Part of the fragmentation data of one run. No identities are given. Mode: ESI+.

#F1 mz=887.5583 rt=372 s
109.0979;7%
123.1324;7%
187.1454;7%
202.1237;7%
203.1762;12%
215.1484;9%
215.1808;10%
264.2650;17%
268.2698;9%
269.2245;11%
276.1136;8%
282.2781;10%
283.0123;9%
298.2946;8%
341.3000;62%
342.3104;17%
438.1975;14%
454.1717;14%
456.1714;10%
459.2830;7%
475.2113;10%
548.5377;17%
549.5627;7%
606.5547;12%
626.5272;8%
627.5342;100%
628.5350;74%
629.5532;50%
630.5458;9%
631.5672;11%
697.7241;8%
752.8921;8%
766.0027;8%
844.2793;8%
885.2388;9%
885.6063;21%

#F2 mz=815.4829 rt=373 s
138.0518;3%
155.0654;3%
168.0640;6%
184.0729;100%
185.0757;9%
186.0780;7%
204.0879;9%
207.9967;15%
274.0916;22%
275.0938;5%
292.0999;16%
313.0000;3%
339.2864;3%
366.1346;21%
367.1458;5%
369.1813;3%
397.2040;3%
418.1993;3%
433.2164;4%
561.5237;5%
627.5240;4%
629.5529;14%
630.5374;6%
630.5994;5%
631.5734;14%
701.8518;3%
710.3221;3%
733.5974;3%
792.6824;4%
807.5008;3%
811.6747;4%
812.5401;7%
812.6711;10%
813.3641;4%
813.5252;7%
813.6915;17%

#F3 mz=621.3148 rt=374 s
81.0702;7%
121.0989;6%
123.0810;6%
129.1420;6%
131.0888;11%
132.0893;6%
136.0740;35%
158.1321;5%
165.0853;6%
183.1107;6%
185.0355;6%
187.1103;6%
197.0796;6%
203.1779;6%
232.1350;6%
249.1577;28%
250.1643;6%
252.1297;6%
269.2242;6%
270.2339;9%
271.2783;6%
274.1003;8%
277.1411;6%
277.1653;12%
283.0164;6%
289.1336;7%
297.1916;6%
361.2718;100%
362.2769;18%
437.1900;9%
473.2607;6%
528.3120;7%
587.6478;6%
607.2995;6%
618.2951;5%
621.3198;6%

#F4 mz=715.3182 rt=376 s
115.0862;6%
184.0719;21%
197.0360;5%
199.1763;5%
223.0916;6%
227.1030;5%
280.2666;16%
298.2734;11%
299.2738;6%
311.1225;6%
339.2865;15%
340.2838;9%
399.1967;6%
415.2096;9%
437.1939;9%
438.1906;7%
454.1895;6%
454.7640;5%
490.6681;6%
498.8316;5%
551.0241;6%
577.5302;13%
587.9802;6%
598.1697;6%
615.6177;6%
624.6155;12%
647.6947;5%
657.2968;5%
660.5883;5%
662.3924;6%
688.2958;5%
693.2901;8%
693.7856;5%
694.6492;6%
708.9888;5%
715.3161;100%

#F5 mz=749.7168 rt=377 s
136.0765;9%
168.0680;5%
184.0707;27%
215.1364;4%
243.1238;4%
249.1629;25%
250.1609;4%
277.1526;20%
302.1337;6%
305.2490;4%
348.1897;12%
361.2690;59%
362.2764;15%
366.1383;5%
387.2870;6%
389.3040;20%
390.2742;10%
390.3239;6%
392.2921;18%
419.2229;8%
425.1725;4%
484.2800;6%
515.7397;4%
518.2980;8%
538.2736;4%
579.5387;4%
605.5497;100%
606.5502;55%
607.5580;11%
611.5332;14%
702.1277;4%
710.6985;4%
746.5998;13%
747.5668;5%
747.6286;4%
749.7076;7%

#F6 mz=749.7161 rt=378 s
136.0740;16%
184.0719;33%
213.1175;5%
249.1593;42%
250.1591;12%
277.1532;48%
278.1547;5%
279.2720;5%
283.1280;15%
308.2922;5%
330.2809;6%
339.2823;5%
348.1921;10%
354.1436;8%
361.2714;58%
362.2715;11%
363.2882;5%
364.2616;13%
385.2770;5%
389.3001;15%
390.2767;12%
392.2908;16%
416.2892;6%
419.2260;15%
482.3230;6%
516.2658;5%
605.5481;100%
606.5526;80%
607.5610;21%
608.5718;5%
611.5379;15%
612.5410;10%
738.0963;5%
746.5985;21%
747.6018;20%
749.7209;17%

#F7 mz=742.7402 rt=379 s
173.0989;6%
178.0934;5%
184.0726;46%
186.0860;7%
197.1360;6%
234.1196;5%
243.1094;5%
243.1419;5%
249.1561;15%
277.1519;8%
314.1455;7%
348.1962;7%
354.1387;11%
383.1736;11%
395.2401;5%
403.2010;8%
504.7862;5%
518.2992;8%
518.7831;5%
538.2747;5%
569.3050;8%
569.8127;6%
582.8438;5%
595.8276;6%
596.3677;6%
600.5417;6%
603.5290;37%
604.5294;9%
604.5587;11%
605.5497;100%
606.5613;15%
631.3836;7%
650.3890;6%
669.8496;6%
708.2509;5%
733.1404;5%

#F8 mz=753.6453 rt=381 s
136.0771;29%
161.0952;6%
187.1421;10%
203.1786;7%
215.1360;6%
256.1626;5%
274.0823;5%
283.1276;15%
284.1315;7%
307.3035;8%
337.2760;17%
339.2112;5%
341.1504;5%
343.1942;17%
361.2723;100%
362.2752;27%
363.2863;20%
364.2606;12%
364.2939;12%
365.2584;10%
387.2849;5%
389.3029;26%
390.2692;8%
391.2851;5%
392.2908;43%
393.2935;8%
418.3144;5%
420.3203;7%
437.1921;14%
611.5373;29%
611.5953;5%
612.5467;10%
613.5425;11%
615.5681;15%
616.5651;5%
723.8613;5%

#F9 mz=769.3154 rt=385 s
163.1484;6%
164.0187;7%
174.1060;6%
184.0722;100%
215.1348;20%
229.1521;6%
243.1293;6%
269.2203;6%
300.2963;9%
334.3171;6%
342.3009;6%
343.1017;7%
361.2763;6%
391.2261;6%
411.1789;6%
437.1973;13%
447.1326;10%
505.1508;7%
605.5448;6%
626.5324;9%
627.5347;25%
628.5332;19%
628.5726;10%
629.5391;31%
630.5537;7%
631.5612;15%
640.8783;5%
660.3358;6%
673.4062;6%
676.7565;7%
737.5430;9%
761.9103;7%
765.8572;6%
766.5470;11%
766.8714;6%
769.3156;7%

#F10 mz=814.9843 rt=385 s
168.0636;3%
169.0679;4%
184.0723;100%
185.0776;10%
204.0838;3%
207.9982;15%
208.0784;2%
209.0041;3%
274.0894;9%
292.0995;7%
337.2744;3%
366.1342;12%
400.7451;2%
441.2575;3%
452.2754;2%
598.2983;4%
605.5522;3%
627.5445;4%
629.5526;6%
630.5479;6%
630.6174;5%
631.5628;13%
632.5618;5%
657.2473;2%
658.2375;2%
671.6356;2%
687.7250;2%
697.5450;2%
725.5215;3%
811.5162;2%
811.6801;4%
812.4182;4%
812.5396;15%
812.6326;6%
812.6738;5%

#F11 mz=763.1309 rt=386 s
104.0555;8%
125.0001;7%
184.0725;100%
185.0726;14%
187.1427;12%
188.1427;9%
203.0983;9%
204.0896;8%
261.1446;7%
267.1174;6%
267.1405;7%
274.0933;17%
292.1029;15%
318.3101;6%
339.2925;7%
343.1980;9%
366.1357;18%
387.2886;6%
389.2880;6%
441.1849;6%
520.5062;14%
577.5198;23%
579.5390;16%
580.5441;6%
619.5772;7%
649.1004;6%
657.2386;10%
664.3425;6%
675.8990;8%
718.0176;7%
746.8664;7%
759.6339;7%
760.5856;41%
761.4323;11%
761.5887;28%
763.1252;10%

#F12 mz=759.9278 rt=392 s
168.0658;8%
169.0683;4%
184.0735;100%
186.0752;12%
204.0857;9%
244.0909;3%
257.0861;4%
274.0876;21%
275.1064;4%
337.2685;14%
339.2851;5%
340.2850;4%
362.2811;4%
365.2931;7%
366.1354;11%
366.3062;4%
368.1537;4%
397.1859;4%
416.2948;4%
418.3101;5%
420.3235;8%
453.2416;3%
498.3899;3%
502.5029;4%
520.5103;9%
521.5273;6%
522.2458;5%
546.2921;4%
575.5249;4%
577.5165;8%
578.5316;4%
615.5654;9%
616.5638;7%
617.5836;9%
682.3644;4%
756.5853;4%

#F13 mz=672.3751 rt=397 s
87.0955;2%
97.0293;3%
100.0365;2%
105.0732;2%
126.0546;4%
136.0769;4%
138.0544;18%
139.0590;5%
162.0805;2%
168.0676;6%
169.0663;3%
184.0735;100%
184.1425;2%
185.0866;3%
186.0734;7%
197.0840;2%
204.0959;3%
245.1335;2%
247.0537;2%
252.2690;4%
264.2672;37%
265.2784;3%
266.2779;3%
282.2818;4%
284.2801;2%
299.1397;2%
325.2177;3%
339.2835;12%
340.2839;4%
360.1956;2%
367.1610;2%
456.2067;2%
458.7133;2%
567.8257;2%

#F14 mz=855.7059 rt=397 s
86.0983;7%
123.0769;8%
169.0855;5%
184.0739;100%
185.0729;14%
186.0944;8%
213.1640;7%
229.0672;5%
246.0922;6%
257.1163;6%
280.1664;6%
283.0215;6%
326.0532;6%
344.1677;6%
356.1062;6%
366.1414;8%
438.2065;6%
441.2091;10%
442.2050;8%
445.2472;6%
459.2993;6%
486.2224;8%
527.3724;6%
554.2983;6%
593.3247;6%
601.5142;6%
611.5392;6%
677.3906;6%
679.8586;5%
763.9973;6%
770.8984;5%
837.0978;5%
852.6776;13%
853.5922;7%
853.6813;5%
855.7025;21%

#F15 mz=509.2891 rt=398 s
86.0986;7%
98.9846;17%
104.1086;11%
109.1030;7%
121.1008;9%
133.1036;5%
137.0610;6%
137.1277;5%
145.0649;6%
152.9858;6%
173.0483;5%
181.0232;7%
184.0715;100%
185.0648;6%
195.0513;6%
199.0343;7%
199.1036;7%
204.1843;10%
208.1018;5%
217.1203;5%
231.0167;5%
251.1346;6%
265.1385;6%
267.1195;5%
273.0274;7%
293.1357;5%
310.1336;5%
317.9981;7%
321.1702;6%
322.6800;6%
325.2747;8%
337.2737;19%
338.2827;9%
368.3174;6%
368.9582;5%
491.3364;5%

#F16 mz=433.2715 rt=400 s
81.0661;7%
99.0304;7%
107.0839;8%
116.0193;34%
119.0828;13%
130.0494;9%
135.0719;7%
145.0404;8%
146.0469;9%
146.9726;7%
153.0987;9%
162.0205;21%
163.0189;10%
172.9533;8%
176.9626;7%
180.0308;15%
183.0746;8%
190.9625;9%
205.0746;7%
224.2319;7%
226.2518;39%
227.2495;7%
229.0777;9%
241.1940;8%
250.2575;9%
259.9835;9%
284.1763;9%
284.2405;100%
285.2688;13%
308.1736;8%
331.2466;8%
338.2190;7%
339.2261;8%
370.2359;18%
387.2643;22%
388.2402;8%

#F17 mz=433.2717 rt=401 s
96.0903;8%
97.0633;7%
99.0245;8%
105.0713;8%
116.0287;10%
116.0562;16%
118.0084;9%
128.1061;8%
133.0629;21%
138.0761;9%
146.0295;10%
162.0211;16%
163.1128;9%
166.1371;7%
172.0914;7%
172.9491;7%
183.1015;9%
208.9710;6%
209.1188;7%
215.0950;7%
224.2401;6%
226.2499;8%
238.2525;8%
257.1608;8%
267.2101;17%
277.1397;7%
284.2387;100%
285.2456;20%
286.2636;7%
312.2330;10%
321.2119;7%
330.2469;10%
346.1942;9%
370.2263;8%
387.2596;7%
391.1117;8%

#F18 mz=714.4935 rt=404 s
99.1150;2%
107.0901;3%
109.1004;4%
136.9230;2%
137.0570;4%
137.1319;2%
171.1007;3%
181.0757;2%
181.1611;2%
184.0708;8%
211.2112;2%
213.1590;2%
231.1342;3%
252.2697;7%
282.2775;100%
282.3382;2%
283.2818;16%
284.2934;2%
293.2901;3%
297.1275;2%
300.2872;6%
337.2423;2%
337.2764;4%
338.2809;4%
339.2909;10%
341.2942;3%
378.2718;4%
437.1913;2%
438.1915;3%
446.2246;3%
455.1532;2%
476.7672;2%
533.3210;2%
575.5084;2%
577.5172;8%
584.1808;2%

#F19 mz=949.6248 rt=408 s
104.1049;3%
118.0855;2%
184.0719;9%
185.0757;2%
459.2428;4%
496.3387;100%
497.3391;29%
518.3240;19%
520.3228;4%

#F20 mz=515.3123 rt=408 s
86.0970;4%
104.1066;22%
105.1087;3%
146.9824;2%
313.2725;11%
459.2462;100%
460.2500;8%
478.3262;7%
479.3378;2%
486.2835;3%
515.3138;5%

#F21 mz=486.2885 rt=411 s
98.9837;11%
155.0107;13%
156.0164;2%
173.0221;7%
203.0526;2%
239.2360;4%
247.0557;3%
313.2730;100%
314.2769;24%
315.2776;3%

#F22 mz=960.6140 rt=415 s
216.0659;2%
339.2882;32%
340.2924;6%
419.2556;4%
462.2960;16%
463.3006;5%
480.3068;100%
481.3106;28%
482.3117;4%
482.3594;17%
483.3638;5%

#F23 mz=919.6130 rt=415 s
184.0763;7%
274.0997;5%
286.0712;5%
299.2899;5%
300.1469;5%
308.2925;7%
339.2878;36%
340.2943;13%
341.2921;7%
369.2067;4%
397.2711;22%
398.2647;5%
399.2726;5%
419.2678;5%
422.3022;13%
438.3014;14%
439.3061;6%
440.3112;83%
441.3185;19%
442.3242;6%
462.3029;19%
463.2991;10%
464.3021;5%
480.3091;100%
481.3111;30%
482.3143;6%
482.3559;32%
483.3567;24%
504.2959;7%
504.3402;6%
505.3764;6%
544.3405;6%
609.9554;5%
831.5834;4%
841.4470;7%
872.5005;4%

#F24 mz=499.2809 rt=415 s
145.9989;4%
184.0727;21%
210.9701;2%
219.1411;2%
265.0002;2%
269.2246;6%
339.2900;11%
340.2960;3%
361.2708;4%
379.2845;3%
441.2346;11%
457.2057;4%
459.2485;100%
460.2500;8%
475.2115;22%
476.2206;10%
482.3626;5%
493.2130;3%
496.3365;4%
497.3437;3%

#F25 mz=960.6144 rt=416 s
104.1068;4%
184.0730;10%
339.2863;15%
419.2527;2%
438.2958;2%
462.2945;8%
480.3078;23%
481.3104;7%
482.3593;73%
483.3631;18%
484.3651;3%
504.3402;4%
522.3536;100%
523.3591;33%
524.3622;8%

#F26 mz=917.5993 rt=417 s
104.1094;4%
266.2892;2%
284.2947;2%
308.2965;4%
339.2892;28%
340.2930;12%
419.2531;3%
420.2897;3%
438.2967;38%
439.3008;8%
462.2962;18%
463.2977;4%
480.3066;87%
481.3123;22%
482.3595;100%
483.3616;23%
504.3408;3%
544.3331;4%

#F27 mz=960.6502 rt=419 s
104.1081;6%
184.0754;6%
339.2907;7%
438.2962;3%
480.3451;34%
481.3464;11%
482.3573;9%
502.3229;3%
504.3498;2%
522.2987;3%
522.3549;100%
523.3591;32%
524.3563;6%
544.3389;6%

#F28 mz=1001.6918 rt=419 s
86.0961;4%
104.1052;5%
106.1116;4%
184.0712;9%
191.0256;3%
204.0906;7%
251.1202;3%
266.2892;3%
339.2913;6%
366.1393;12%
367.1441;5%
375.2007;3%
397.2707;3%
438.2963;5%
480.3422;49%
481.3533;9%
482.3520;12%
502.3240;5%
504.3324;9%
522.3552;100%
523.3619;38%
523.6384;3%
524.3631;6%
536.3676;4%
544.3334;10%
545.3469;6%
569.2026;4%
627.4890;4%
629.5334;4%
630.6145;5%
658.6484;4%
726.5703;3%
764.4951;4%
766.8052;4%
826.4566;3%
1001.6777;16%

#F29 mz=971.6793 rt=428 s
104.1049;11%
184.0737;8%
264.2670;60%
265.2711;12%
282.2849;17%
365.3062;7%
366.1387;10%
464.3085;10%
506.3572;57%
507.3518;17%
508.2709;9%
508.3748;100%
509.3790;35%
510.3617;21%
511.3611;27%
513.2168;5%
571.3605;7%
612.6013;19%
613.6269;8%
614.6260;8%
626.5844;11%
628.5947;5%
630.6143;79%
631.6162;35%
632.6243;34%
633.6326;13%
648.6176;6%
713.4395;6%
727.5612;7%
793.6699;8%
861.4068;6%
952.6942;5%
954.7053;9%
955.7239;17%
956.7139;11%
957.7407;14%

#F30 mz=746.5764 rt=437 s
184.0729;100%
185.0744;6%
265.2511;2%
267.2682;2%
308.2945;3%
339.2878;5%
603.5334;8%
604.5452;5%
605.5475;47%
606.5519;21%
607.5532;9%

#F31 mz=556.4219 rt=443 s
123.0399;4%
123.0783;5%
123.1151;16%
133.1025;8%
138.0638;6%
140.0659;6%
145.0457;6%
155.1075;5%
161.1309;7%
203.1027;5%
240.1201;5%
242.9406;8%
254.2193;6%
255.2313;45%
256.2398;4%
279.1281;19%
281.1375;5%
311.1377;8%
312.2867;100%
313.2967;22%
314.2917;6%
326.1647;6%
335.1445;7%
338.3046;12%
397.2022;5%
417.3308;8%
425.2402;4%
440.3146;6%
459.8547;10%
483.5556;6%
498.2875;5%
504.5257;5%
512.2243;5%
556.4169;15%

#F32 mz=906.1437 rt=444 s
138.0538;8%
184.0716;14%
203.1843;14%
260.0943;10%
283.0171;12%
339.2983;8%
363.2850;10%
393.2750;9%
462.2372;8%
482.3223;24%
525.2662;9%
526.2907;10%
566.5820;8%
585.3393;8%
589.3239;11%
625.5278;23%
626.5134;13%
627.5287;100%
628.5386;55%
629.5577;53%
630.5513;27%
630.5995;8%
631.5670;15%
694.7498;9%
700.4508;8%
732.9991;11%
764.8005;8%
768.4867;8%
784.9941;8%
816.4384;9%
821.1074;8%
862.1485;11%
868.0015;8%
902.7127;8%
902.7816;8%
906.1400;41%

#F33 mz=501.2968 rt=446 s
132.0888;3%
157.0901;4%
295.2251;2%
299.2159;2%
341.3037;9%
342.3052;3%
361.2744;11%
362.2784;3%
443.2514;14%
459.2149;2%
461.2061;3%
461.2618;100%
462.2620;9%
477.2382;3%
495.2396;2%

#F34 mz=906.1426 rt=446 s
139.0833;9%
184.0715;19%
187.1128;13%
260.0536;7%
283.0181;12%
285.1329;8%
290.2628;10%
293.2069;8%
329.1769;8%
341.3002;11%
366.1441;12%
367.1401;11%
367.3044;7%
384.2085;11%
397.2239;7%
464.3033;11%
471.2253;6%
482.3195;54%
483.3263;15%
524.3727;7%
546.3494;10%
547.3623;9%
564.3287;7%
596.2876;7%
606.5562;9%
627.5345;100%
628.5317;36%
629.5479;30%
632.5636;7%
658.3005;8%
668.4819;7%
805.4686;9%
811.5109;8%
843.8117;7%
844.5004;9%
906.1451;16%

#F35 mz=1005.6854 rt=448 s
104.1102;4%
184.0704;6%
292.0995;2%
366.1518;2%
473.2004;2%
482.3146;6%
524.3682;100%
524.4573;2%
525.3723;40%
526.3726;10%
546.3538;8%
547.3498;2%
630.6288;4%
657.2296;3%
663.4447;3%

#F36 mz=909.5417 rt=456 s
113.0951;12%
184.0730;52%
283.0197;20%
330.2782;9%
341.3036;10%
383.2142;9%
387.2969;9%
388.2681;8%
400.3454;18%
401.3457;12%
442.2775;8%
468.3404;11%
550.3905;18%
605.5484;9%
627.5316;11%
628.5338;33%
629.5475;60%
630.5606;18%
631.5829;11%
635.8677;11%
649.5102;19%
653.5455;17%
742.7266;8%
755.7026;10%
788.6336;8%
791.5546;9%
882.4992;8%
888.5776;8%
905.7349;16%
905.8078;11%
906.4958;8%
906.7311;26%
906.7953;36%
907.5056;8%
907.7295;21%
909.5440;100%

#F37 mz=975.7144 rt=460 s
104.1051;4%
264.2676;10%
466.3282;4%
508.3731;28%
508.4342;2%
509.3803;7%
510.2910;3%
510.3896;100%
511.2822;3%
511.3918;35%
512.4015;8%
532.3682;2%
612.6072;3%
613.6127;3%
630.6209;8%
631.6167;5%
632.6302;4%
633.6357;5%

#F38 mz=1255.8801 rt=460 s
184.0714;7%
366.1345;3%
466.3278;100%
467.3350;24%
468.3363;5%
488.3044;2%
508.3809;4%
510.3861;12%
511.3975;5%
512.2084;2%
603.5466;2%
605.5490;34%
606.5552;15%
607.5572;4%
657.2422;2%
724.5294;2%
786.5981;9%
787.6046;6%
788.5381;4%
788.6097;16%
789.6205;6%
790.5540;21%
791.5645;10%
792.5540;3%
792.6314;2%
794.5950;2%
835.6555;2%
876.6889;3%
1255.8711;2%

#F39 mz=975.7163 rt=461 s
104.1067;7%
120.0803;5%
208.0981;5%
264.2652;41%
265.2723;6%
266.2767;6%
282.2859;6%
368.3914;4%
390.2036;4%
466.2414;6%
508.3736;84%
509.3766;31%
510.2841;5%
510.3884;100%
511.3926;20%
512.4045;9%
530.3606;6%
531.3478;4%
600.6089;4%
612.6080;18%
613.6036;5%
614.6193;9%
615.5991;4%
630.6156;55%
631.6110;21%
632.6285;20%
633.6296;19%
634.6500;5%
648.6275;8%
792.6729;5%
823.4854;4%
954.7184;12%
955.7314;8%
955.8091;5%
956.7395;15%
957.7292;7%

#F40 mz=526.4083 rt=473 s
95.0840;4%
97.0652;3%
99.0430;3%
102.0918;12%
102.1131;3%
104.1129;3%
118.0861;3%
123.0399;4%
123.0818;3%
123.1175;11%
124.9996;6%
128.1102;3%
131.0856;3%
135.1133;3%
139.1071;4%
173.0214;3%
184.0702;8%
255.2293;36%
256.2363;18%
257.2426;6%
273.2509;3%
283.2655;5%
293.1017;6%
298.2016;3%
312.2888;100%
313.2885;19%
314.2980;3%
338.3097;10%
339.2988;6%
341.3025;20%
357.2196;3%
459.0252;3%
473.3687;3%
498.7706;3%
524.3403;3%
526.4084;16%

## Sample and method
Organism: Homo sapiens
Acquired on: maXis
Study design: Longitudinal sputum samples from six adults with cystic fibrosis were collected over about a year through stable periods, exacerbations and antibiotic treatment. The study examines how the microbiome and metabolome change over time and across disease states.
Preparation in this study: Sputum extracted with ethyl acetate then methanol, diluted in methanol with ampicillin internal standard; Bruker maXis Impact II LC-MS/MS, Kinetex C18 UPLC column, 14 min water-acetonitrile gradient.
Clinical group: cystic fibrosis
Extract: ethyl acetate and methanol
Material: sputum
Method: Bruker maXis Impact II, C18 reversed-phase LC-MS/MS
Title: Longitudinal CF Sputum Samples
Keywords: Cystic Fibrosis
